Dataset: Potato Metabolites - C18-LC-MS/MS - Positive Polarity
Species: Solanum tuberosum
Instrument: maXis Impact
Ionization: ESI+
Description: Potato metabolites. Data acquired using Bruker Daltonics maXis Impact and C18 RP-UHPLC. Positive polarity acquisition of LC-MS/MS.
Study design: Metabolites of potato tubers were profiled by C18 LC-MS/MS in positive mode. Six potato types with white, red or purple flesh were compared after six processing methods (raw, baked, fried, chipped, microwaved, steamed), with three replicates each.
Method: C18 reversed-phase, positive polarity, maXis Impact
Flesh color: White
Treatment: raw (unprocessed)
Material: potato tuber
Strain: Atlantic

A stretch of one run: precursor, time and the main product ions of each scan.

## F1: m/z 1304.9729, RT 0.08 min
| m/z | rel. int. |
|---|---|
| 221.9691 | 4 |
| 498.8413 | 4 |
| 582.0367 | 7 |
| 681.9571 | 4 |
| 683.9424 | 13 |
| 684.9451 | 4 |
| 685.9545 | 5 |
| 687.8865 | 4 |
| 696.9536 | 4 |
| 701.9615 | 100 |
| 702.9634 | 13 |
| 703.9591 | 37 |
| 704.9542 | 11 |
| 711.9525 | 11 |
| 712.9406 | 5 |
| 713.9493 | 11 |
| 896.1650 | 5 |
| 918.3659 | 4 |
| 1022.3464 | 4 |
| 1032.6587 | 4 |
| 1294.3417 | 5 |
| 1304.9799 | 34 |

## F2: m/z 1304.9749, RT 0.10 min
| m/z | rel. int. |
|---|---|
| 508.7307 | 4 |
| 622.0260 | 10 |
| 665.9683 | 5 |
| 683.9451 | 14 |
| 684.9716 | 6 |
| 685.9503 | 11 |
| 701.9559 | 100 |
| 702.9617 | 14 |
| 703.9597 | 42 |
| 704.9470 | 7 |
| 704.9880 | 6 |
| 705.0777 | 4 |
| 706.4393 | 6 |
| 711.9564 | 14 |
| 712.9301 | 5 |
| 712.9706 | 6 |
| 713.9571 | 7 |
| 776.5953 | 5 |
| 1000.9896 | 4 |
| 1062.4149 | 4 |
| 1098.3917 | 4 |
| 1304.9733 | 18 |

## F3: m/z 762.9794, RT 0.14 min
| m/z | rel. int. |
|---|---|
| 287.8650 | 11 |
| 287.9628 | 11 |
| 311.0023 | 14 |
| 352.9399 | 14 |
| 396.9861 | 11 |
| 436.0076 | 10 |
| 498.0244 | 12 |
| 534.8214 | 13 |
| 540.0085 | 22 |
| 544.6650 | 11 |
| 546.0999 | 18 |
| 602.0195 | 59 |
| 622.0329 | 29 |
| 631.9322 | 10 |
| 638.1265 | 12 |
| 677.9644 | 48 |
| 678.9656 | 15 |
| 695.9731 | 100 |
| 696.9916 | 24 |
| 719.9523 | 32 |
| 721.9514 | 32 |
| 739.9606 | 35 |

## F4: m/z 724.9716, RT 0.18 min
| m/z | rel. int. |
|---|---|
| 126.0695 | 16 |
| 181.1897 | 11 |
| 340.3797 | 11 |
| 484.9684 | 10 |
| 562.7009 | 12 |
| 564.9908 | 10 |
| 571.7171 | 12 |
| 582.0142 | 13 |
| 602.0350 | 13 |
| 610.0738 | 10 |
| 622.0190 | 11 |
| 655.9854 | 11 |
| 681.9528 | 27 |
| 683.9539 | 28 |
| 685.9401 | 15 |
| 689.9954 | 13 |
| 701.9586 | 100 |
| 702.9575 | 16 |
| 703.9703 | 29 |
| 704.9600 | 15 |
| 711.9552 | 28 |
| 713.9521 | 15 |

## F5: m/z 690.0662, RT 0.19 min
| m/z | rel. int. |
|---|---|
| 185.1238 | 16 |
| 186.9299 | 10 |
| 192.9087 | 7 |
| 217.9411 | 7 |
| 330.8763 | 7 |
| 339.9836 | 8 |
| 342.3304 | 7 |
| 351.9696 | 7 |
| 439.1356 | 9 |
| 458.8775 | 8 |
| 477.9879 | 12 |
| 493.7697 | 8 |
| 499.9777 | 7 |
| 517.7943 | 9 |
| 520.1451 | 8 |
| 540.0074 | 15 |
| 540.3261 | 8 |
| 558.0157 | 9 |
| 605.2509 | 8 |
| 617.5763 | 9 |
| 622.0281 | 100 |
| 623.0334 | 22 |

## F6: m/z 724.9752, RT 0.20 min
| m/z | rel. int. |
|---|---|
| 104.0711 | 16 |
| 456.3680 | 14 |
| 497.8872 | 13 |
| 528.4081 | 13 |
| 571.5697 | 14 |
| 582.0106 | 17 |
| 597.9356 | 14 |
| 602.0187 | 14 |
| 602.1926 | 15 |
| 622.0223 | 14 |
| 644.0049 | 19 |
| 661.9675 | 21 |
| 681.9612 | 23 |
| 683.9462 | 31 |
| 697.0065 | 14 |
| 701.9567 | 100 |
| 702.9660 | 18 |
| 703.9601 | 55 |
| 704.9529 | 17 |
| 707.0015 | 21 |
| 708.0135 | 13 |
| 711.9555 | 32 |

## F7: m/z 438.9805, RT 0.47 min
| m/z | rel. int. |
|---|---|
| 130.9781 | 98 |
| 132.9560 | 44 |
| 133.0607 | 88 |
| 134.0438 | 75 |
| 147.0110 | 30 |
| 149.9605 | 40 |
| 156.9584 | 42 |
| 158.9731 | 100 |
| 160.9542 | 56 |
| 172.9884 | 34 |
| 173.9620 | 37 |
| 174.9684 | 31 |
| 176.9836 | 33 |
| 199.0060 | 100 |
| 200.9851 | 31 |
| 202.9636 | 53 |
| 205.9500 | 34 |
| 214.9983 | 27 |
| 227.0017 | 49 |
| 228.9421 | 33 |
| 246.1432 | 43 |
| 246.9513 | 41 |

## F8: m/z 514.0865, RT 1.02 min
| m/z | rel. int. |
|---|---|
| 136.0640 | 16 |
| 191.9962 | 16 |
| 205.9912 | 7 |
| 207.9908 | 35 |
| 221.9674 | 8 |
| 223.9923 | 12 |
| 227.0090 | 10 |
| 235.9853 | 8 |
| 248.9906 | 8 |
| 250.0023 | 96 |
| 251.0016 | 13 |
| 261.9988 | 20 |
| 268.1088 | 17 |
| 276.9988 | 7 |
| 277.9934 | 14 |
| 320.0355 | 11 |
| 322.0240 | 100 |
| 323.0286 | 13 |
| 324.0255 | 14 |
| 340.0331 | 77 |
| 341.0327 | 26 |
| 342.0364 | 10 |

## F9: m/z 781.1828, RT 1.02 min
| m/z | rel. int. |
|---|---|
| 235.9911 | 6 |
| 250.0047 | 8 |
| 320.0297 | 10 |
| 322.0230 | 77 |
| 323.0260 | 7 |
| 324.0276 | 15 |
| 338.0358 | 10 |
| 340.0340 | 100 |
| 341.0362 | 21 |
| 342.0330 | 6 |
| 424.0900 | 9 |
| 438.0696 | 22 |
| 439.0734 | 7 |
| 450.0844 | 5 |
| 452.0861 | 34 |
| 453.0890 | 8 |
| 454.0892 | 5 |
| 457.0796 | 6 |
| 512.0849 | 5 |
| 514.0833 | 28 |
| 515.0875 | 7 |
| 589.1177 | 13 |

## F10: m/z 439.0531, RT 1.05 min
| m/z | rel. int. |
|---|---|
| 120.9587 | 13 |
| 132.9590 | 33 |
| 136.0620 | 100 |
| 159.0086 | 13 |
| 175.0047 | 43 |
| 188.9850 | 13 |
| 190.9957 | 14 |
| 203.0000 | 67 |
| 214.9971 | 15 |
| 216.9766 | 16 |
| 217.0153 | 27 |
| 218.9937 | 14 |
| 221.0114 | 62 |
| 230.9936 | 17 |
| 233.0094 | 13 |
| 243.0270 | 14 |
| 245.0119 | 20 |
| 246.9901 | 16 |
| 257.0447 | 16 |
| 261.0055 | 49 |
| 268.1018 | 35 |
| 301.0343 | 30 |

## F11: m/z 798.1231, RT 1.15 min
| m/z | rel. int. |
|---|---|
| 160.0757 | 100 |
| 161.0786 | 10 |
| 177.1013 | 22 |
| 622.0280 | 15 |

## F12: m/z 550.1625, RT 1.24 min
| m/z | rel. int. |
|---|---|
| 120.0820 | 12 |
| 121.0830 | 5 |
| 166.0873 | 6 |
| 176.0156 | 35 |
| 177.0189 | 5 |
| 192.0115 | 16 |
| 220.0055 | 28 |
| 222.0211 | 39 |
| 223.0230 | 7 |
| 238.0158 | 34 |
| 255.0040 | 6 |
| 294.0321 | 6 |
| 321.0672 | 8 |
| 339.0795 | 41 |
| 340.0800 | 7 |
| 349.0590 | 5 |
| 367.0745 | 34 |
| 368.0763 | 6 |
| 383.0888 | 9 |
| 385.0840 | 100 |
| 386.0860 | 30 |
| 387.0862 | 13 |

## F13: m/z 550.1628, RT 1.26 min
| m/z | rel. int. |
|---|---|
| 120.0802 | 22 |
| 152.0561 | 61 |
| 174.0226 | 10 |
| 176.0154 | 57 |
| 177.0186 | 10 |
| 189.9981 | 10 |
| 192.0122 | 12 |
| 207.9941 | 10 |
| 220.0064 | 40 |
| 221.0078 | 13 |
| 222.0218 | 47 |
| 238.0153 | 64 |
| 239.0168 | 13 |
| 284.0976 | 11 |
| 323.0813 | 20 |
| 339.0796 | 47 |
| 340.0796 | 11 |
| 366.0868 | 12 |
| 367.0729 | 46 |
| 368.0754 | 15 |
| 385.0848 | 100 |
| 386.0887 | 27 |

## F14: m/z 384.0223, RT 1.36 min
| m/z | rel. int. |
|---|---|
| 120.0780 | 9 |
| 120.0962 | 6 |
| 142.9529 | 6 |
| 150.9888 | 10 |
| 152.0559 | 27 |
| 153.0539 | 6 |
| 166.0894 | 22 |
| 176.0175 | 8 |
| 190.0121 | 9 |
| 193.9695 | 6 |
| 193.9959 | 7 |
| 207.9913 | 100 |
| 214.0487 | 6 |
| 216.0197 | 6 |
| 221.9711 | 9 |
| 223.9888 | 19 |
| 226.0264 | 12 |
| 236.0058 | 9 |
| 237.9662 | 7 |
| 239.9769 | 17 |
| 251.9826 | 17 |
| 254.0228 | 6 |

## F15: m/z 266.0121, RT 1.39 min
| m/z | rel. int. |
|---|---|
| 84.9611 | 12 |
| 97.9695 | 12 |
| 102.9312 | 12 |
| 103.0537 | 11 |
| 105.0684 | 10 |
| 107.0527 | 13 |
| 109.0741 | 10 |
| 119.0330 | 18 |
| 120.0810 | 95 |
| 128.9387 | 10 |
| 135.9100 | 12 |
| 136.0606 | 100 |
| 137.0455 | 21 |
| 138.1817 | 10 |
| 138.9822 | 11 |
| 149.0033 | 13 |
| 166.0821 | 14 |
| 176.0154 | 21 |
| 176.9855 | 12 |
| 177.0218 | 10 |
| 206.9866 | 10 |
| 242.1954 | 10 |

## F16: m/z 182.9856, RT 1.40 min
| m/z | rel. int. |
|---|---|
| 89.9401 | 12 |
| 91.0523 | 16 |
| 94.0674 | 11 |
| 96.9742 | 17 |
| 97.9321 | 12 |
| 97.9690 | 100 |
| 99.9733 | 12 |
| 100.9333 | 21 |
| 102.0134 | 13 |
| 111.9656 | 13 |
| 112.9538 | 19 |
| 113.9654 | 56 |
| 115.9863 | 13 |
| 116.9708 | 22 |
| 117.0327 | 14 |
| 118.9428 | 21 |
| 124.0384 | 11 |
| 128.9395 | 12 |
| 128.9665 | 12 |
| 130.9611 | 15 |
| 152.9915 | 11 |
| 159.9678 | 13 |

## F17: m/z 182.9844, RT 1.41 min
| m/z | rel. int. |
|---|---|
| 96.0658 | 9 |
| 97.9694 | 100 |
| 98.9586 | 20 |
| 98.9807 | 8 |
| 99.9347 | 12 |
| 100.9313 | 43 |
| 100.9578 | 10 |
| 107.0486 | 11 |
| 112.9535 | 16 |
| 113.9629 | 90 |
| 115.9760 | 12 |
| 116.9710 | 39 |
| 117.0370 | 8 |
| 118.9416 | 36 |
| 126.9688 | 12 |
| 127.9778 | 8 |
| 130.9658 | 10 |
| 136.9585 | 8 |
| 141.9583 | 23 |
| 143.9627 | 8 |
| 150.0607 | 9 |
| 159.9678 | 10 |

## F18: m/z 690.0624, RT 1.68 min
| m/z | rel. int. |
|---|---|
| 87.0484 | 6 |
| 204.9719 | 6 |
| 328.1690 | 6 |
| 333.0460 | 6 |
| 351.9544 | 6 |
| 399.9549 | 8 |
| 411.9731 | 6 |
| 443.9064 | 7 |
| 445.8985 | 6 |
| 447.8866 | 6 |
| 455.9865 | 11 |
| 460.8000 | 8 |
| 472.0203 | 6 |
| 497.8158 | 6 |
| 511.8747 | 6 |
| 538.8799 | 6 |
| 539.9957 | 7 |
| 621.4805 | 7 |
| 622.0280 | 100 |
| 622.1289 | 9 |
| 623.0330 | 19 |
| 626.6114 | 6 |

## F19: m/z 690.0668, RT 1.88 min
| m/z | rel. int. |
|---|---|
| 187.9671 | 6 |
| 277.0123 | 6 |
| 351.9547 | 5 |
| 370.9599 | 6 |
| 383.0277 | 6 |
| 404.9132 | 5 |
| 441.8815 | 5 |
| 457.9154 | 5 |
| 464.5255 | 6 |
| 476.9929 | 5 |
| 480.9920 | 5 |
| 510.0145 | 8 |
| 539.9981 | 11 |
| 556.9692 | 9 |
| 561.9890 | 5 |
| 581.0206 | 5 |
| 602.0159 | 6 |
| 622.0296 | 100 |
| 623.0296 | 22 |
| 624.0286 | 6 |
| 627.4932 | 6 |
| 662.1158 | 6 |

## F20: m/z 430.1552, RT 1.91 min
| m/z | rel. int. |
|---|---|
| 84.0836 | 14 |
| 85.9463 | 13 |
| 97.0271 | 9 |
| 98.9856 | 8 |
| 120.0351 | 8 |
| 136.0609 | 100 |
| 137.0639 | 15 |
| 151.9406 | 8 |
| 161.8721 | 8 |
| 166.9814 | 9 |
| 168.9682 | 8 |
| 175.0176 | 8 |
| 248.9128 | 8 |
| 255.0452 | 8 |
| 272.9796 | 7 |
| 274.0812 | 9 |
| 292.9168 | 8 |
| 304.8962 | 7 |
| 310.1718 | 8 |
| 322.9277 | 9 |
| 387.3433 | 10 |
| 413.2090 | 8 |

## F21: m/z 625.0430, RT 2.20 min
| m/z | rel. int. |
|---|---|
| 331.9537 | 4 |
| 393.9691 | 6 |
| 455.9863 | 4 |
| 475.9931 | 5 |
| 477.9879 | 6 |
| 540.0049 | 18 |
| 541.0057 | 4 |
| 558.0147 | 4 |
| 622.0280 | 100 |
| 623.0310 | 43 |

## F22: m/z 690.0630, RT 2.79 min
| m/z | rel. int. |
|---|---|
| 115.9681 | 7 |
| 136.0467 | 7 |
| 146.9843 | 15 |
| 154.9900 | 7 |
| 164.0345 | 7 |
| 167.9411 | 8 |
| 226.0878 | 7 |
| 237.8949 | 7 |
| 471.4501 | 7 |
| 477.3833 | 7 |
| 477.9968 | 8 |
| 488.2751 | 7 |
| 540.0073 | 12 |
| 546.7643 | 7 |
| 602.0182 | 7 |
| 602.0651 | 7 |
| 622.0316 | 100 |
| 623.0306 | 18 |
| 624.0279 | 10 |
| 624.5673 | 8 |
| 636.9716 | 9 |
| 687.4065 | 7 |

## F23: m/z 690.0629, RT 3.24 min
| m/z | rel. int. |
|---|---|
| 185.9443 | 6 |
| 214.0720 | 5 |
| 243.9469 | 5 |
| 393.9636 | 5 |
| 418.0497 | 9 |
| 419.3987 | 5 |
| 453.9837 | 6 |
| 457.7960 | 5 |
| 462.4022 | 7 |
| 477.9789 | 7 |
| 497.8071 | 6 |
| 503.0958 | 5 |
| 506.3254 | 6 |
| 513.2839 | 5 |
| 538.7620 | 8 |
| 540.0051 | 9 |
| 569.7360 | 5 |
| 573.1677 | 8 |
| 582.0799 | 11 |
| 622.0281 | 100 |
| 623.0236 | 13 |
| 643.1844 | 6 |

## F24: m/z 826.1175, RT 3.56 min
| m/z | rel. int. |
|---|---|
| 188.0709 | 40 |
| 189.0726 | 4 |
| 205.0971 | 17 |
| 622.0289 | 100 |
| 623.0319 | 14 |

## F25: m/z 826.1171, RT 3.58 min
| m/z | rel. int. |
|---|---|
| 188.0704 | 46 |
| 189.0737 | 5 |
| 205.0969 | 18 |
| 622.0291 | 100 |
| 623.0313 | 16 |

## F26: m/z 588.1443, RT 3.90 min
| m/z | rel. int. |
|---|---|
| 90.0590 | 9 |
| 111.0450 | 9 |
| 113.0300 | 9 |
| 129.1050 | 19 |
| 133.0611 | 11 |
| 136.0616 | 100 |
| 137.0640 | 9 |
| 147.0770 | 28 |
| 163.0380 | 17 |
| 171.0897 | 10 |
| 185.1291 | 13 |
| 187.1076 | 15 |
| 219.0835 | 11 |
| 227.0652 | 20 |
| 228.0670 | 12 |
| 229.1203 | 13 |
| 231.1693 | 25 |
| 244.1296 | 29 |
| 301.1540 | 11 |
| 313.1402 | 17 |
| 313.2188 | 13 |
| 341.1801 | 32 |

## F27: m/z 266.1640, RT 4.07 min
| m/z | rel. int. |
|---|---|
| 84.0810 | 3 |
| 112.1126 | 18 |
| 123.0444 | 100 |
| 124.0474 | 7 |
| 129.1380 | 4 |
| 137.0592 | 4 |
| 165.0544 | 8 |
| 222.1129 | 23 |
| 223.1156 | 3 |

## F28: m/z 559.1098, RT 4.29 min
| m/z | rel. int. |
|---|---|
| 135.0438 | 11 |
| 145.0276 | 8 |
| 163.0388 | 100 |
| 164.0426 | 11 |
| 234.9691 | 4 |
| 330.9883 | 6 |
| 363.0140 | 5 |
| 372.9983 | 4 |
| 378.9894 | 8 |
| 391.0111 | 4 |
| 409.0208 | 18 |
| 410.0243 | 4 |
| 427.0314 | 4 |

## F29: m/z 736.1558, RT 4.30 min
| m/z | rel. int. |
|---|---|
| 135.0447 | 3 |
| 145.0282 | 4 |
| 163.0389 | 100 |
| 164.0422 | 12 |
| 377.0808 | 4 |
| 378.0871 | 4 |
| 378.9895 | 8 |
| 379.0864 | 4 |
| 409.0202 | 24 |
| 410.0241 | 4 |
| 427.0313 | 5 |
| 571.0519 | 5 |

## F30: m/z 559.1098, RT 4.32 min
| m/z | rel. int. |
|---|---|
| 135.0438 | 11 |
| 136.0490 | 6 |
| 136.0756 | 9 |
| 145.0270 | 8 |
| 163.0388 | 100 |
| 164.0412 | 17 |
| 181.0557 | 7 |
| 186.1248 | 5 |
| 197.1293 | 8 |
| 215.1384 | 5 |
| 225.1328 | 7 |
| 226.1223 | 5 |
| 234.1440 | 7 |
| 302.9996 | 9 |
| 330.9858 | 6 |
| 342.2123 | 5 |
| 378.9911 | 9 |
| 381.0260 | 5 |
| 390.2235 | 6 |
| 409.0222 | 15 |
| 411.0160 | 6 |
| 427.0319 | 5 |

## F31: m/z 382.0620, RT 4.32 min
| m/z | rel. int. |
|---|---|
| 84.0417 | 9 |
| 107.0482 | 14 |
| 110.0685 | 23 |
| 116.0722 | 10 |
| 118.0674 | 9 |
| 129.1013 | 19 |
| 135.0463 | 9 |
| 145.0270 | 21 |
| 156.0728 | 12 |
| 163.0403 | 100 |
| 163.0759 | 10 |
| 210.9692 | 10 |
| 219.9386 | 9 |
| 234.9689 | 23 |
| 248.9494 | 9 |
| 252.9772 | 22 |
| 278.9916 | 11 |
| 293.1863 | 9 |
| 302.9903 | 9 |
| 320.1927 | 11 |
| 330.9862 | 14 |
| 338.2072 | 44 |

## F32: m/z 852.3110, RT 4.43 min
| m/z | rel. int. |
|---|---|
| 125.0586 | 18 |
| 126.0622 | 4 |
| 126.0939 | 4 |
| 142.0863 | 33 |
| 145.0494 | 5 |
| 160.0966 | 40 |
| 175.0414 | 22 |
| 202.1047 | 7 |
| 207.0650 | 100 |
| 208.0664 | 15 |
| 209.0672 | 9 |
| 241.0796 | 5 |
| 304.1375 | 8 |
| 322.1501 | 14 |
| 323.1555 | 8 |
| 351.1082 | 4 |
| 369.1186 | 21 |
| 370.1232 | 8 |
| 630.6845 | 5 |
| 632.2234 | 4 |
| 683.1179 | 4 |
| 698.8445 | 5 |

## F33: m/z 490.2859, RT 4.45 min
| m/z | rel. int. |
|---|---|
| 86.0970 | 63 |
| 116.0730 | 30 |
| 129.0999 | 28 |
| 132.1008 | 30 |
| 143.0879 | 34 |
| 143.1196 | 30 |
| 145.0615 | 51 |
| 147.0421 | 31 |
| 147.1265 | 32 |
| 161.0887 | 48 |
| 171.0802 | 24 |
| 187.1421 | 100 |
| 189.0864 | 26 |
| 189.1239 | 90 |
| 190.1223 | 36 |
| 197.1290 | 47 |
| 215.1371 | 37 |
| 243.1303 | 26 |
| 276.1539 | 42 |
| 284.1643 | 31 |
| 377.2026 | 31 |
| 378.2157 | 29 |

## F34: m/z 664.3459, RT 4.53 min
| m/z | rel. int. |
|---|---|
| 129.1030 | 10 |
| 133.0595 | 8 |
| 163.0384 | 6 |
| 171.0750 | 10 |
| 171.1126 | 24 |
| 181.0992 | 10 |
| 186.1253 | 9 |
| 199.1067 | 16 |
| 213.0854 | 13 |
| 214.0890 | 6 |
| 229.1547 | 6 |
| 230.1135 | 100 |
| 231.1134 | 14 |
| 268.1319 | 10 |
| 287.1724 | 11 |
| 341.0770 | 8 |
| 397.1751 | 7 |
| 415.1855 | 6 |
| 514.2990 | 8 |
| 533.1443 | 20 |
| 534.1459 | 9 |
| 664.3433 | 25 |

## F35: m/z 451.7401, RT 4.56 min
| m/z | rel. int. |
|---|---|
| 102.0544 | 26 |
| 119.0475 | 11 |
| 126.0523 | 13 |
| 136.0752 | 100 |
| 137.0789 | 8 |
| 155.0814 | 9 |
| 158.0903 | 15 |
| 173.0912 | 60 |
| 175.1192 | 22 |
| 183.1488 | 36 |
| 201.0864 | 24 |
| 202.0881 | 10 |
| 211.1444 | 16 |
| 215.1125 | 16 |
| 232.1405 | 20 |
| 270.1666 | 19 |
| 328.1964 | 14 |
| 345.2272 | 15 |
| 383.2295 | 12 |
| 425.2495 | 17 |
| 442.2767 | 82 |
| 443.2811 | 17 |

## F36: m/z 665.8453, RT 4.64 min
| m/z | rel. int. |
|---|---|
| 86.0979 | 11 |
| 129.1013 | 7 |
| 130.0868 | 10 |
| 147.1150 | 10 |
| 171.1499 | 9 |
| 173.1286 | 7 |
| 184.0808 | 7 |
| 201.1249 | 15 |
| 215.1390 | 54 |
| 229.1203 | 12 |
| 231.0948 | 7 |
| 243.1342 | 100 |
| 244.1398 | 10 |
| 245.0789 | 8 |
| 260.2014 | 8 |
| 342.2003 | 24 |
| 343.2072 | 8 |
| 347.2299 | 8 |
| 398.1308 | 7 |
| 404.2487 | 15 |
| 414.2726 | 8 |
| 589.3297 | 12 |

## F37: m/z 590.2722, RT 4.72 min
| m/z | rel. int. |
|---|---|
| 86.0985 | 24 |
| 110.0704 | 100 |
| 129.1004 | 57 |
| 157.0971 | 22 |
| 183.1121 | 23 |
| 191.0823 | 22 |
| 197.1015 | 16 |
| 200.1372 | 52 |
| 202.1140 | 22 |
| 223.1561 | 24 |
| 225.0963 | 25 |
| 304.1432 | 21 |
| 322.1512 | 42 |
| 482.2119 | 17 |
| 502.7026 | 17 |
| 505.2222 | 16 |
| 533.7314 | 32 |
| 559.2542 | 18 |
| 563.2969 | 20 |
| 576.2765 | 19 |
| 582.2681 | 16 |
| 590.2702 | 60 |

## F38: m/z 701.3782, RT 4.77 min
| m/z | rel. int. |
|---|---|
| 86.0999 | 5 |
| 141.1015 | 4 |
| 169.1335 | 5 |
| 182.0819 | 4 |
| 199.1809 | 16 |
| 227.1747 | 8 |
| 233.1306 | 4 |
| 238.1257 | 3 |
| 279.1328 | 100 |
| 280.1355 | 17 |
| 311.1661 | 5 |
| 350.1705 | 10 |
| 355.1681 | 6 |
| 548.3173 | 3 |
| 562.3165 | 5 |
| 562.8163 | 5 |
| 598.3630 | 3 |

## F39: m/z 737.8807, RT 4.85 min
| m/z | rel. int. |
|---|---|
| 120.0801 | 8 |
| 129.1011 | 5 |
| 133.0612 | 7 |
| 171.1122 | 6 |
| 181.0976 | 4 |
| 186.1233 | 4 |
| 199.1075 | 5 |
| 213.0870 | 9 |
| 217.1326 | 10 |
| 230.1134 | 100 |
| 231.1173 | 10 |
| 245.1293 | 8 |
| 268.1281 | 5 |
| 287.1705 | 4 |
| 346.1772 | 4 |
| 457.2731 | 4 |
| 535.7939 | 4 |
| 562.2505 | 5 |
| 609.3279 | 4 |
| 664.3428 | 4 |
| 684.4023 | 4 |
| 737.8809 | 35 |

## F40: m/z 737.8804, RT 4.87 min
| m/z | rel. int. |
|---|---|
| 120.0802 | 11 |
| 129.1011 | 7 |
| 133.0610 | 5 |
| 171.1128 | 8 |
| 186.1232 | 7 |
| 199.1091 | 9 |
| 213.0861 | 12 |
| 217.1314 | 11 |
| 230.1136 | 100 |
| 231.1149 | 15 |
| 245.1285 | 8 |
| 397.1785 | 5 |
| 415.1934 | 5 |
| 457.2754 | 4 |
| 493.2448 | 5 |
| 562.2482 | 4 |
| 566.7853 | 7 |
| 571.3197 | 5 |
| 664.8519 | 5 |
| 684.4106 | 5 |
| 686.3875 | 4 |
| 737.8796 | 26 |

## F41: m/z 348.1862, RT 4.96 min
| m/z | rel. int. |
|---|---|
| 105.0335 | 4 |
| 112.1111 | 9 |
| 123.0441 | 100 |
| 124.0472 | 8 |
| 129.1384 | 5 |
| 137.0587 | 7 |
| 165.0540 | 14 |
| 222.1128 | 85 |
| 223.1157 | 13 |
| 293.1852 | 27 |
| 294.1904 | 6 |

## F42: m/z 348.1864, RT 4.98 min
| m/z | rel. int. |
|---|---|
| 81.0771 | 6 |
| 100.0759 | 5 |
| 108.0818 | 6 |
| 111.0706 | 5 |
| 112.1097 | 10 |
| 120.0792 | 7 |
| 123.0436 | 99 |
| 136.0724 | 6 |
| 137.0596 | 8 |
| 147.0399 | 5 |
| 165.0545 | 23 |
| 165.0890 | 5 |
| 166.0574 | 11 |
| 177.0518 | 12 |
| 202.1081 | 5 |
| 222.1126 | 100 |
| 223.1153 | 11 |
| 224.1177 | 7 |
| 255.1078 | 7 |
| 255.1438 | 10 |
| 293.1873 | 18 |
| 295.1971 | 5 |

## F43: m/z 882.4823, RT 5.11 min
| m/z | rel. int. |
|---|---|
| 103.0564 | 4 |
| 116.0725 | 6 |
| 169.0964 | 8 |
| 171.1114 | 3 |
| 187.1120 | 5 |
| 197.1268 | 3 |
| 213.0838 | 3 |
| 215.1384 | 3 |
| 271.0565 | 4 |
| 284.1580 | 5 |
| 413.1972 | 3 |
| 440.7704 | 3 |
| 503.2367 | 3 |
| 520.3446 | 3 |
| 526.9922 | 3 |
| 625.6567 | 4 |
| 668.3364 | 3 |
| 783.4523 | 4 |
| 864.4764 | 7 |
| 865.4760 | 3 |
| 880.4585 | 4 |
| 882.4814 | 100 |

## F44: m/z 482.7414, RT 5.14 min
| m/z | rel. int. |
|---|---|
| 91.0536 | 18 |
| 115.0856 | 14 |
| 129.1050 | 18 |
| 130.0865 | 25 |
| 136.0762 | 100 |
| 137.0773 | 23 |
| 159.0925 | 59 |
| 173.0938 | 15 |
| 185.1283 | 16 |
| 199.1066 | 21 |
| 201.1241 | 14 |
| 217.0966 | 19 |
| 218.0820 | 14 |
| 227.1075 | 14 |
| 253.1089 | 14 |
| 258.1460 | 40 |
| 265.1176 | 24 |
| 276.1536 | 24 |
| 277.1647 | 18 |
| 293.1120 | 37 |
| 373.2095 | 43 |
| 374.2135 | 18 |

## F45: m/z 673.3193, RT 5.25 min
| m/z | rel. int. |
|---|---|
| 129.1007 | 23 |
| 147.0439 | 12 |
| 159.0915 | 100 |
| 160.0908 | 10 |
| 170.0586 | 11 |
| 184.1156 | 11 |
| 200.1408 | 32 |
| 213.0823 | 12 |
| 215.1371 | 21 |
| 217.1929 | 14 |
| 228.1327 | 22 |
| 229.1499 | 26 |
| 243.1364 | 18 |
| 245.1130 | 86 |
| 246.1181 | 18 |
| 277.2144 | 17 |
| 295.2264 | 27 |
| 296.2328 | 13 |
| 313.2398 | 20 |
| 330.1532 | 11 |
| 429.2161 | 11 |
| 431.1869 | 17 |

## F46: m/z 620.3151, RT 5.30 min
| m/z | rel. int. |
|---|---|
| 120.0801 | 19 |
| 125.9901 | 6 |
| 129.1009 | 8 |
| 166.0853 | 9 |
| 185.1641 | 7 |
| 269.9366 | 7 |
| 289.9429 | 11 |
| 290.9259 | 7 |
| 309.9506 | 9 |
| 331.9529 | 16 |
| 351.9586 | 11 |
| 393.9685 | 27 |
| 395.9664 | 6 |
| 413.9752 | 16 |
| 415.9723 | 22 |
| 455.9874 | 20 |
| 457.9802 | 9 |
| 475.9935 | 31 |
| 477.9889 | 46 |
| 540.0060 | 100 |
| 541.0045 | 9 |
| 558.0154 | 31 |

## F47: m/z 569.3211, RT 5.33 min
| m/z | rel. int. |
|---|---|
| 104.0530 | 55 |
| 120.0791 | 31 |
| 129.1020 | 69 |
| 149.0742 | 57 |
| 177.0868 | 23 |
| 197.1281 | 17 |
| 214.1549 | 22 |
| 215.1389 | 13 |
| 219.1487 | 20 |
| 228.1712 | 28 |
| 232.1105 | 14 |
| 233.1648 | 28 |
| 242.1496 | 15 |
| 243.0799 | 32 |
| 260.1063 | 100 |
| 261.1091 | 19 |
| 261.1600 | 32 |
| 373.1942 | 20 |
| 375.2391 | 15 |
| 476.2871 | 14 |
| 519.3106 | 20 |
| 520.3158 | 14 |

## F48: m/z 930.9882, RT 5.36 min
| m/z | rel. int. |
|---|---|
| 120.0792 | 10 |
| 184.1039 | 11 |
| 187.1070 | 11 |
| 199.1083 | 12 |
| 212.1030 | 21 |
| 217.1343 | 12 |
| 219.1331 | 11 |
| 245.1267 | 13 |
| 281.1205 | 19 |
| 299.1324 | 24 |
| 398.2014 | 18 |
| 460.2413 | 11 |
| 485.2308 | 10 |
| 616.3295 | 42 |
| 617.3282 | 12 |
| 765.8972 | 9 |
| 812.9214 | 10 |
| 821.9243 | 10 |
| 822.4179 | 14 |
| 857.4514 | 10 |
| 922.4611 | 10 |
| 930.9871 | 100 |

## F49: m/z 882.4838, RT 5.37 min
| m/z | rel. int. |
|---|---|
| 114.0937 | 10 |
| 129.0503 | 10 |
| 147.0623 | 10 |
| 169.0945 | 13 |
| 169.1316 | 11 |
| 227.0990 | 16 |
| 253.1901 | 11 |
| 297.0799 | 14 |
| 339.2104 | 11 |
| 530.8103 | 10 |
| 622.0266 | 11 |
| 641.5820 | 10 |
| 702.0812 | 9 |
| 709.0349 | 9 |
| 787.9571 | 10 |
| 797.4227 | 9 |
| 802.5354 | 10 |
| 857.0257 | 10 |
| 866.4854 | 26 |
| 878.4498 | 11 |
| 880.4590 | 17 |
| 882.4860 | 100 |

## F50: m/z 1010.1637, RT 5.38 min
| m/z | rel. int. |
|---|---|
| 84.0798 | 13 |
| 110.0721 | 100 |
| 120.0794 | 25 |
| 130.0639 | 38 |
| 155.0829 | 14 |
| 159.0905 | 45 |
| 175.1067 | 26 |
| 181.1081 | 53 |
| 183.1482 | 13 |
| 209.1030 | 75 |
| 261.1198 | 13 |
| 284.1180 | 14 |
| 306.1215 | 25 |
| 324.1305 | 54 |
| 325.1332 | 16 |
| 959.6735 | 16 |
| 966.3837 | 18 |
| 991.1615 | 23 |
| 991.6735 | 13 |
| 1005.6626 | 13 |
| 1005.9186 | 17 |
| 1010.1652 | 93 |

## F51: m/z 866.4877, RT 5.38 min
| m/z | rel. int. |
|---|---|
| 86.0957 | 1 |
| 110.0719 | 1 |
| 120.0811 | 1 |
| 136.0763 | 1 |
| 155.0871 | 1 |
| 157.1362 | 1 |
| 159.0892 | 1 |
| 295.1355 | 1 |
| 324.1290 | 1 |
| 367.1743 | 1 |
| 560.1707 | 1 |
| 562.2574 | 1 |
| 596.9779 | 1 |
| 686.6200 | 1 |
| 808.9615 | 1 |
| 863.4582 | 1 |
| 863.8513 | 1 |
| 864.3315 | 1 |
| 864.4605 | 1 |
| 864.6032 | 1 |
| 864.9501 | 1 |
| 866.4878 | 100 |

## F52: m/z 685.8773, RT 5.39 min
| m/z | rel. int. |
|---|---|
| 84.0436 | 20 |
| 110.0702 | 15 |
| 112.0903 | 13 |
| 120.0824 | 19 |
| 129.1031 | 37 |
| 136.0771 | 14 |
| 142.1182 | 14 |
| 145.0646 | 13 |
| 159.1214 | 13 |
| 164.0779 | 17 |
| 172.1097 | 16 |
| 183.1443 | 16 |
| 185.1625 | 15 |
| 187.1445 | 100 |
| 188.1475 | 25 |
| 215.1375 | 16 |
| 233.0969 | 19 |
| 233.1469 | 13 |
| 240.1359 | 14 |
| 243.1382 | 19 |
| 298.1755 | 15 |
| 622.0281 | 36 |

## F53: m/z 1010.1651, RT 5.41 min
| m/z | rel. int. |
|---|---|
| 93.0450 | 15 |
| 110.0712 | 77 |
| 120.0822 | 38 |
| 130.0631 | 17 |
| 159.0904 | 41 |
| 175.1129 | 20 |
| 181.1091 | 56 |
| 208.1182 | 14 |
| 209.1019 | 100 |
| 253.0950 | 16 |
| 306.1190 | 20 |
| 324.1298 | 60 |
| 325.1326 | 20 |
| 421.1849 | 14 |
| 902.3689 | 15 |
| 966.3850 | 18 |
| 990.9365 | 14 |
| 995.1549 | 14 |
| 1005.6813 | 29 |
| 1005.8875 | 32 |
| 1005.9338 | 15 |
| 1010.1667 | 83 |

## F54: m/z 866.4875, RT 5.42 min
| m/z | rel. int. |
|---|---|
| 86.0958 | 6 |
| 102.0517 | 7 |
| 110.0682 | 10 |
| 117.0672 | 6 |
| 120.0810 | 5 |
| 129.1055 | 7 |
| 130.0634 | 5 |
| 156.0851 | 6 |
| 159.0927 | 6 |
| 175.1092 | 8 |
| 199.0697 | 6 |
| 200.1010 | 6 |
| 209.1005 | 7 |
| 249.1018 | 6 |
| 258.1403 | 6 |
| 300.1343 | 6 |
| 670.0699 | 5 |
| 755.8962 | 6 |
| 797.7045 | 6 |
| 863.4562 | 6 |
| 864.4785 | 6 |
| 866.4893 | 100 |

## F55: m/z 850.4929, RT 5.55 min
| m/z | rel. int. |
|---|---|
| 110.0707 | 12 |
| 120.0797 | 27 |
| 129.1041 | 14 |
| 132.0830 | 14 |
| 155.0875 | 13 |
| 157.0590 | 12 |
| 159.0918 | 21 |
| 166.0632 | 13 |
| 170.0548 | 14 |
| 175.1046 | 21 |
| 184.1538 | 15 |
| 206.9868 | 12 |
| 221.1059 | 28 |
| 249.0993 | 49 |
| 389.2224 | 14 |
| 435.1600 | 26 |
| 768.8082 | 12 |
| 797.3169 | 13 |
| 804.2263 | 12 |
| 834.3108 | 12 |
| 838.1378 | 12 |
| 850.4933 | 100 |

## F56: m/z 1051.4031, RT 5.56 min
| m/z | rel. int. |
|---|---|
| 110.0708 | 22 |
| 130.0639 | 14 |
| 166.0610 | 24 |
| 175.1086 | 19 |
| 176.0782 | 22 |
| 183.1521 | 15 |
| 221.1032 | 57 |
| 222.1055 | 15 |
| 249.0985 | 100 |
| 250.0991 | 13 |
| 320.1374 | 21 |
| 435.1617 | 69 |
| 436.1628 | 20 |
| 1035.7087 | 14 |
| 1037.9868 | 15 |
| 1038.4541 | 13 |
| 1040.4075 | 12 |
| 1047.3878 | 19 |
| 1047.6606 | 16 |
| 1048.4319 | 14 |
| 1049.4963 | 14 |
| 1051.4095 | 33 |

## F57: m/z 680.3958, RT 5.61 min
| m/z | rel. int. |
|---|---|
| 120.0812 | 15 |
| 123.0801 | 13 |
| 129.1015 | 25 |
| 136.0751 | 23 |
| 166.0847 | 14 |
| 171.1117 | 25 |
| 183.1166 | 18 |
| 199.1035 | 16 |
| 200.1425 | 14 |
| 201.0853 | 15 |
| 201.1279 | 28 |
| 202.1268 | 14 |
| 226.1487 | 14 |
| 231.0962 | 13 |
| 249.1168 | 15 |
| 256.0851 | 15 |
| 301.2192 | 14 |
| 348.1955 | 13 |
| 468.2538 | 14 |
| 523.2830 | 13 |
| 609.2830 | 13 |
| 622.0286 | 100 |

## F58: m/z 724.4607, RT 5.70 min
| m/z | rel. int. |
|---|---|
| 84.0791 | 5 |
| 104.0708 | 3 |
| 129.1020 | 12 |
| 159.1122 | 6 |
| 177.0518 | 4 |
| 185.1673 | 4 |
| 200.1417 | 5 |
| 213.1639 | 3 |
| 230.0760 | 3 |
| 230.1519 | 5 |
| 245.1356 | 4 |
| 259.0227 | 5 |
| 263.1521 | 4 |
| 267.2156 | 3 |
| 276.1678 | 3 |
| 350.1712 | 4 |
| 569.9642 | 3 |
| 579.8026 | 3 |
| 622.0229 | 4 |
| 623.0290 | 3 |
| 722.4377 | 6 |
| 724.4603 | 100 |

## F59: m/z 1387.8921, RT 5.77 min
| m/z | rel. int. |
|---|---|
| 110.0724 | 17 |
| 130.0664 | 24 |
| 136.0738 | 14 |
| 155.0827 | 21 |
| 233.1322 | 15 |
| 261.1216 | 14 |
| 332.1370 | 19 |
| 349.1608 | 22 |
| 377.1586 | 72 |
| 378.1561 | 18 |
| 448.1899 | 21 |
| 563.2193 | 74 |
| 564.2245 | 19 |
| 571.1043 | 15 |
| 1105.5059 | 14 |
| 1330.5311 | 15 |
| 1362.8673 | 15 |
| 1363.2073 | 17 |
| 1382.2130 | 23 |
| 1383.2174 | 15 |
| 1385.5720 | 16 |
| 1387.8916 | 100 |

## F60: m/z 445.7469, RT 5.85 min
| m/z | rel. int. |
|---|---|
| 216.9785 | 3 |
| 234.9899 | 8 |
| 277.0011 | 6 |
| 388.6848 | 3 |
| 398.3413 | 100 |
| 399.3444 | 31 |
| 400.3465 | 5 |
| 445.7466 | 31 |

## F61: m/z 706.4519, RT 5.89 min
| m/z | rel. int. |
|---|---|
| 706.4523 | 100 |

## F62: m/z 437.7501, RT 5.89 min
| m/z | rel. int. |
|---|---|
| 85.0310 | 10 |
| 98.0955 | 9 |
| 98.9767 | 5 |
| 117.0587 | 4 |
| 129.0574 | 7 |
| 136.0773 | 5 |
| 140.9859 | 5 |
| 147.0617 | 4 |
| 172.9540 | 4 |
| 185.0099 | 4 |
| 186.9671 | 4 |
| 200.9883 | 6 |
| 201.0076 | 6 |
| 218.9961 | 4 |
| 234.9894 | 7 |
| 308.6751 | 4 |
| 380.3302 | 6 |
| 398.3418 | 100 |
| 398.4704 | 4 |
| 399.3441 | 34 |
| 400.3490 | 7 |
| 437.7505 | 19 |

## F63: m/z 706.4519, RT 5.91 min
| m/z | rel. int. |
|---|---|
| 706.4518 | 100 |
